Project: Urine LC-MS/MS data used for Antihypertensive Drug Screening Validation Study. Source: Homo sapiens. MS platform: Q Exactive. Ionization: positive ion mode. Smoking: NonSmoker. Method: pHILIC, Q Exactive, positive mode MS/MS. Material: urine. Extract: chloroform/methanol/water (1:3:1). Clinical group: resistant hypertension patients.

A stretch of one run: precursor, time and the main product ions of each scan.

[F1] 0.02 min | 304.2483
53.002,7; 55.054,13; 69.070,81; 111.116,100; 199.168,13

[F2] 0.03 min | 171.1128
55.054,13; 57.057,11; 69.070,4; 72.045,27; 83.086,4; 84.081,9; 89.071,16; 100.112,8; 108.081,11; 125.108,100; 154.087,3; 171.113,85

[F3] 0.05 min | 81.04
53.998,32; 54.034,100

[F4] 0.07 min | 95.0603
53.998,100; 54.034,68; 68.050,7; 95.060,40

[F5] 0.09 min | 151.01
64.928,36; 73.917,3; 89.060,21; 91.054,4; 123.965,7; 127.996,100; 151.012,32

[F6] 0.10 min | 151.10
64.927,42; 85.915,3; 89.060,7; 124.058,3; 127.996,100; 143.955,3

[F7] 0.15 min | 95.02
53.998,100; 54.034,82; 68.050,4

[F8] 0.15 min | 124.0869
80.049,7; 83.061,22; 96.044,11; 124.087,100

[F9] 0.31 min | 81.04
53.998,29; 54.034,100

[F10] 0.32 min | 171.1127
55.055,12; 57.058,9; 72.045,26; 84.081,11; 89.071,12; 100.111,3; 108.080,4; 125.108,100; 142.087,3; 154.087,4; 171.113,64

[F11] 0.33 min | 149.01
59.049,4; 62.929,47; 73.065,11; 121.967,9; 125.997,100; 149.014,19

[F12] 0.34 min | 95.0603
53.998,100; 54.034,90; 68.050,3; 95.061,34

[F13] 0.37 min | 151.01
64.928,38; 87.039,3; 89.060,13; 127.996,100; 139.955,4; 151.011,15

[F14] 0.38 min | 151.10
64.928,73; 67.087,6; 89.060,10; 123.965,7; 127.995,100

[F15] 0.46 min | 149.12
59.049,5; 62.929,50; 73.065,14; 121.967,4; 125.997,100

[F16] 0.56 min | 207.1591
55.054,15; 57.070,46; 83.060,12; 83.085,5; 89.060,100; 101.096,14; 107.060,4; 107.070,5; 124.087,18; 133.086,23; 145.122,4; 148.087,5; 151.096,16; 165.113,20

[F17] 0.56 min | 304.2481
53.002,5; 55.054,12; 69.070,73; 111.116,100; 199.169,14

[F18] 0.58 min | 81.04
53.998,40; 54.034,100

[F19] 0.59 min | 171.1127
55.054,12; 57.057,12; 72.045,30; 83.085,4; 84.081,8; 89.071,16; 100.112,8; 108.080,5; 125.108,100; 171.113,74

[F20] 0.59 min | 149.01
59.049,3; 62.929,46; 73.065,12; 107.987,5; 121.965,5; 125.998,100; 149.014,17

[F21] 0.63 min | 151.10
64.928,49; 89.060,12; 127.038,5; 127.996,100; 128.921,5

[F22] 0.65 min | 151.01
54.009,3; 64.928,48; 88.952,4; 89.060,19; 127.996,100; 141.881,5; 151.011,18

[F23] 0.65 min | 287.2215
53.002,7; 55.055,13; 69.070,100; 82.055,6; 83.085,6; 89.099,6; 111.117,91; 263.717,7

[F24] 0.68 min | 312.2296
98.984,100; 121.965,12; 123.964,3; 144.983,6; 199.169,9; 207.158,11; 210.900,10; 211.109,6; 212.096,17; 212.898,8; 233.915,11; 234.078,6; 235.913,12

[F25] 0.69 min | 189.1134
50.033,5; 54.070,5; 62.982,26; 64.927,8; 66.034,58; 107.060,100; 123.965,6; 148.087,47; 189.112,85

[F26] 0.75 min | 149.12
59.049,5; 62.929,48; 73.065,10; 121.967,11; 125.997,100

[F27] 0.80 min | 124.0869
58.902,3; 62.977,4; 83.060,11; 124.087,100

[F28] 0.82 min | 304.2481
53.003,5; 55.055,11; 69.070,73; 111.116,100; 199.169,12

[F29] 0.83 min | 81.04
53.998,33; 54.034,100

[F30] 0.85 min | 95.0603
53.998,100; 54.034,80; 68.050,4; 95.060,41

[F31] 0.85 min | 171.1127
55.055,12; 57.058,11; 72.044,32; 84.081,8; 89.071,14; 100.112,4; 108.080,8; 125.108,100; 171.113,81

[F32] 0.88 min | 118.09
54.070,5; 58.065,42; 59.073,19; 62.032,7; 75.887,7; 118.086,100

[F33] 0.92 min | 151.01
64.927,44; 89.060,21; 127.995,100; 151.011,26

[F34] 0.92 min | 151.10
54.084,5; 58.891,5; 64.927,69; 84.958,5; 89.060,27; 127.995,100

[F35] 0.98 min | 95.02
53.998,100; 54.034,68; 68.050,10

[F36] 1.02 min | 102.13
57.045,9; 58.066,14; 61.040,90; 74.096,24; 102.128,100

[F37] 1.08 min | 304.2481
53.002,7; 55.054,14; 69.070,81; 111.116,100; 199.169,12

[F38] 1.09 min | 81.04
53.998,31; 54.034,100

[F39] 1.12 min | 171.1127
55.055,9; 57.057,12; 72.045,26; 84.081,7; 89.071,15; 100.112,4; 108.080,9; 125.108,100; 171.113,71

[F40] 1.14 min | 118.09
58.014,17; 58.065,100; 59.073,40; 89.016,18

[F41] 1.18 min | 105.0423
72.080,74; 73.070,60; 74.096,100; 89.060,65; 98.984,81

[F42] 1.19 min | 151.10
64.928,52; 68.953,4; 89.060,19; 127.996,100

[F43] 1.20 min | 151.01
64.927,66; 81.045,6; 89.060,27; 127.996,100; 151.011,24

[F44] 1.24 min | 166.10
59.049,4; 73.065,6; 83.061,13; 124.087,100; 166.097,17

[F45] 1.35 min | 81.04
53.998,30; 54.034,100

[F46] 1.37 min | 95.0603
53.998,100; 54.034,72; 68.050,3; 95.060,46

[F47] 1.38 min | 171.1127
55.055,8; 57.057,8; 72.044,27; 83.085,6; 84.081,8; 89.071,14; 108.080,7; 125.108,100; 171.113,68

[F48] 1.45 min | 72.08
53.880,4; 55.055,35; 56.777,4; 57.057,12; 64.927,5; 65.220,4; 68.969,5; 72.081,100

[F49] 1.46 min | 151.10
64.927,60; 89.060,23; 127.996,100

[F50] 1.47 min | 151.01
64.927,63; 70.977,5; 89.060,20; 123.965,8; 127.996,100; 151.011,13

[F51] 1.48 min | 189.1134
62.982,23; 64.927,7; 66.034,42; 107.060,100; 148.087,32; 155.045,6; 189.112,83

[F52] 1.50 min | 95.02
53.998,100; 54.034,69; 68.050,8

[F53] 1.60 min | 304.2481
53.003,6; 55.054,12; 69.070,80; 83.086,3; 111.116,100; 199.168,13

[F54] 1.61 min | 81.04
53.998,46; 54.034,100

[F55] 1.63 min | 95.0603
53.998,100; 54.034,71; 68.050,6; 95.060,35

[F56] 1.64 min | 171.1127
55.054,10; 57.057,7; 72.045,28; 83.086,4; 84.081,8; 89.071,11; 108.080,8; 125.108,100; 171.113,78

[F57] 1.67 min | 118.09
55.923,14; 58.065,100; 59.073,42; 60.077,15; 79.031,17; 104.087,17

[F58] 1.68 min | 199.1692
53.003,10; 55.055,17; 69.070,100; 74.096,4; 83.085,4; 111.116,69; 158.153,12

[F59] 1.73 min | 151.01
64.927,54; 82.053,5; 89.060,37; 102.096,5; 123.965,7; 127.996,100; 151.011,24

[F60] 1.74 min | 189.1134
62.982,30; 64.927,11; 66.034,42; 107.060,100; 121.953,6; 148.087,43; 153.804,6; 189.112,66

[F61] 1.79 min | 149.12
59.049,4; 62.929,45; 73.065,14; 121.965,5; 125.998,100

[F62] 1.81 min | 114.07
69.033,10; 75.007,9; 86.060,99; 86.071,100

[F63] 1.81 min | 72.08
51.298,3; 55.055,33; 57.058,16; 62.691,3; 67.644,4; 72.081,100

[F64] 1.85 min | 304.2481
53.003,5; 55.054,13; 69.070,80; 111.116,100; 199.168,13

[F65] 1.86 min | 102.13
57.045,10; 58.065,17; 61.040,89; 74.096,19; 102.128,100

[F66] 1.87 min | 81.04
53.998,28; 54.034,100

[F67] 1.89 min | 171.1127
55.054,8; 57.057,11; 72.045,27; 83.085,4; 84.080,8; 89.071,11; 108.080,6; 125.108,100; 171.114,78

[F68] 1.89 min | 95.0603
53.998,100; 54.034,71; 68.050,7; 95.060,40

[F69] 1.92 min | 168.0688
53.002,2; 58.065,23; 59.049,3; 89.060,8; 95.060,8; 123.011,23; 135.166,2; 151.096,4; 168.068,100

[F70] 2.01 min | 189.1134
62.982,32; 64.927,5; 66.034,45; 105.023,5; 106.905,6; 107.061,100; 148.001,5; 148.087,43; 189.113,70

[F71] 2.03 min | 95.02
53.998,100; 54.034,77; 68.050,3

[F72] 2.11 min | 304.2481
53.002,5; 55.055,14; 69.070,81; 83.085,4; 111.116,100; 199.169,13

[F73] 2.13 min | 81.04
53.998,41; 54.034,100

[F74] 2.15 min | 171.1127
55.054,9; 57.057,9; 72.045,29; 84.081,8; 89.071,10; 108.080,6; 112.076,3; 125.108,100; 171.113,76

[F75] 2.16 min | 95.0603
53.998,100; 54.034,70; 67.029,3; 68.050,3; 95.060,32

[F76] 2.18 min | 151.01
57.084,5; 63.898,5; 64.928,56; 89.060,30; 127.996,100; 132.124,6; 151.011,27

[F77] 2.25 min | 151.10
64.927,54; 89.060,13; 89.904,6; 123.965,7; 127.996,100

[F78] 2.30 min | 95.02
53.998,100; 54.034,72; 68.049,3

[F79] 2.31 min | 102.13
57.045,10; 58.065,12; 61.040,100; 74.096,11; 102.128,98

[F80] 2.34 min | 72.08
55.054,31; 55.503,3; 57.005,3; 57.057,19; 60.499,3; 72.081,100

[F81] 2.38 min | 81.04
53.998,29; 54.034,100

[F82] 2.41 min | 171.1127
55.055,9; 57.057,9; 72.045,26; 83.086,6; 84.081,10; 89.071,12; 108.080,9; 125.108,100; 171.113,73

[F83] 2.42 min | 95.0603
53.998,100; 54.034,66; 68.049,4; 95.060,36

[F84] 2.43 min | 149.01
59.049,5; 62.929,60; 73.065,14; 121.967,6; 125.997,100; 149.014,25

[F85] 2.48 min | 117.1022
59.049,11; 72.045,56; 74.097,100; 100.075,44; 117.103,13

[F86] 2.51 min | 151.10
60.028,8; 64.927,66; 72.892,7; 79.032,6; 82.081,7; 89.060,41; 127.995,100

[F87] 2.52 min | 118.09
58.066,100; 59.073,73; 93.977,19

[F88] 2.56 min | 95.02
53.998,100; 54.034,68; 68.050,4

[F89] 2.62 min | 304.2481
53.003,6; 55.054,12; 69.070,82; 83.086,3; 91.054,4; 111.116,100; 199.168,11

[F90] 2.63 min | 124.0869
58.981,3; 65.912,4; 83.060,10; 96.044,5; 124.087,100

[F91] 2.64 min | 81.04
53.998,32; 54.034,100
